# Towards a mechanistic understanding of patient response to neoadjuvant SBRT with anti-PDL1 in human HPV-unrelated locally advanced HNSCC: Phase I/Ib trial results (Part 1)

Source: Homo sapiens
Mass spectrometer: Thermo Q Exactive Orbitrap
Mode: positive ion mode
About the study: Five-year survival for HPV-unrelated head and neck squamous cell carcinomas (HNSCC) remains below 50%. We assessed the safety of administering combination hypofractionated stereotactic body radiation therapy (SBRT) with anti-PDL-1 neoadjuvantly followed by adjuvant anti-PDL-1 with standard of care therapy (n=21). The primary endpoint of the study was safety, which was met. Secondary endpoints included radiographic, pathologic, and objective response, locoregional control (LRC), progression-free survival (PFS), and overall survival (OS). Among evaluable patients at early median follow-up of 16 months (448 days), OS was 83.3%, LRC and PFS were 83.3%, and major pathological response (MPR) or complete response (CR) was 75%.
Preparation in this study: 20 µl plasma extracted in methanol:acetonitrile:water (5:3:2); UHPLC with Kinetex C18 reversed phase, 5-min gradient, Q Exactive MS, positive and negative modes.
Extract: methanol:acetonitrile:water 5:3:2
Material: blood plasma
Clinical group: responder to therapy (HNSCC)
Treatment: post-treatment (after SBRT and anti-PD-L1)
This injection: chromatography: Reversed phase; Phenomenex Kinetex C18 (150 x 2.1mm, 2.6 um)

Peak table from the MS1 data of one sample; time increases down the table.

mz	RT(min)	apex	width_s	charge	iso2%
131.930	1.34	3.0e4	7	-	-
116.972	1.34	2.8e4	5	-	-
179.106	1.34	2.6e4	5	-	-
172.977	1.34	1.0e5	45	-	-
297.242	1.34	3.4e4	17	-	-
269.247	1.34	3.1e4	9	-	-
192.065	1.34	3.0e4	14	-	-
331.284	1.34	2.8e4	5	-	-
217.107	1.34	2.6e4	5	-	-
245.034	1.35	3.8e4	11	-	-
115.087	1.35	3.2e4	14	-	-
367.991	1.35	3.1e4	7	-	-
94.066	1.35	3.0e4	13	-	-
153.033	1.35	3.0e4	5	-	-
360.150	1.36	1.3e5	25	-	-
189.043	1.36	8.5e4	20	-	-
205.016	1.36	5.4e4	19	-	-
81.034	1.36	4.2e4	45	-	-
299.258	1.36	4.0e4	54	-	-
482.153	1.36	3.8e4	30	-	-
202.029	1.36	3.6e4	7	-	-
174.076	1.36	3.2e4	9	-	-
100.510	1.36	3.0e4	8	-	-
130.966	1.36	2.9e4	9	-	-
94.546	1.36	2.9e4	4	-	-
204.123	1.36	2.9e4	2	-	-
109.076	1.36	2.8e4	5	-	-
118.032	1.36	2.6e4	3	-	-
171.076	1.36	2.6e4	7	-	-
129.055	1.36	2.2e5	3	-	-
120.024	1.36	1.8e5	41	-	-
185.983	1.36	6.3e4	36	-	-
161.969	1.36	3.6e4	38	-	-
197.117	1.36	3.3e4	16	-	-
183.989	1.36	3.2e4	12	-	-
152.082	1.36	3.0e4	3	-	-
126.046	1.36	2.8e4	5	-	-
150.055	1.36	2.5e4	7	-	-
118.058	1.36	2.5e4	3	-	-
122.055	1.37	4.2e4	18	-	-
227.164	1.37	3.9e4	50	-	-
95.044	1.37	2.7e4	5	-	-
137.071	1.37	2.6e4	2	-	-
122.019	1.37	4.6e4	40	-	-
133.050	1.37	3.8e4	35	-	-
520.138	1.37	3.2e4	19	-	-
200.972	1.38	1.8e5	44	-	-
337.074	1.38	6.0e4	36	-	-
221.060	1.38	5.9e4	21	-	-
195.138	1.38	5.5e4	66	-	-
141.983	1.38	4.1e4	41	-	-
253.216	1.38	3.4e4	3	-	-
159.065	1.38	3.4e4	23	-	-
116.043	1.38	3.3e4	17	-	-
333.118	1.38	3.3e4	27	-	-
80.949	1.38	3.3e4	5	-	-
73.533	1.38	3.3e4	4	-	-
182.093	1.38	3.1e4	20	-	-
187.071	1.38	3.0e4	5	-	-
667.176	1.38	2.9e4	4	-	-
215.164	1.38	2.8e4	3	-	-
88.084	1.39	1.5e5	20	-	-
100.048	1.39	2.7e4	9	-	-
214.092	1.40	3.1e4	6	-	-
533.938	1.41	9.7e4	24	-	-
207.054	1.41	6.4e4	11	-	-
381.986	1.41	5.5e4	35	-	-
672.829	1.41	4.0e4	10	-	-
133.101	1.41	3.4e4	8	-	-
213.983	1.41	3.1e4	4	-	-
263.149	1.41	3.1e4	8	-	-
107.086	1.41	2.6e4	3	-	-
88.024	1.41	1.2e5	42	-	-
168.055	1.42	3.3e4	5	-	-
171.065	1.42	3.1e4	22	-	-
95.050	1.42	2.6e4	6	-	-
99.532	1.43	2.7e5	45	-	-
224.063	1.43	2.5e5	66	-	-
167.047	1.43	4.5e4	16	-	-
342.015	1.43	4.0e4	6	-	-
111.969	1.43	3.6e4	5	-	-
371.020	1.43	2.8e4	7	-	-
137.071	1.44	2.6e4	5	-	-
116.043	1.46	3.4e4	5	-	-
211.133	1.46	2.8e4	4	-	-
447.099	1.46	2.4e4	3	-	-
163.112	1.46	2.1e4	4	-	-
107.086	1.48	2.9e4	5	-	-
141.051	1.48	2.7e4	4	-	-
200.201	1.48	2.4e4	4	-	-
143.997	1.49	3.2e5	35	-	-
184.985	1.49	1.3e5	44	-	-
128.019	1.49	1.1e5	40	-	-
213.148	1.49	4.9e4	52	-	-
162.007	1.49	4.3e4	29	-	-
182.058	1.49	3.6e4	40	-	-
657.225	1.49	3.5e4	4	-	-
165.091	1.49	3.4e4	33	-	-
202.029	1.49	3.3e4	7	-	-
190.107	1.49	3.2e4	8	-	-
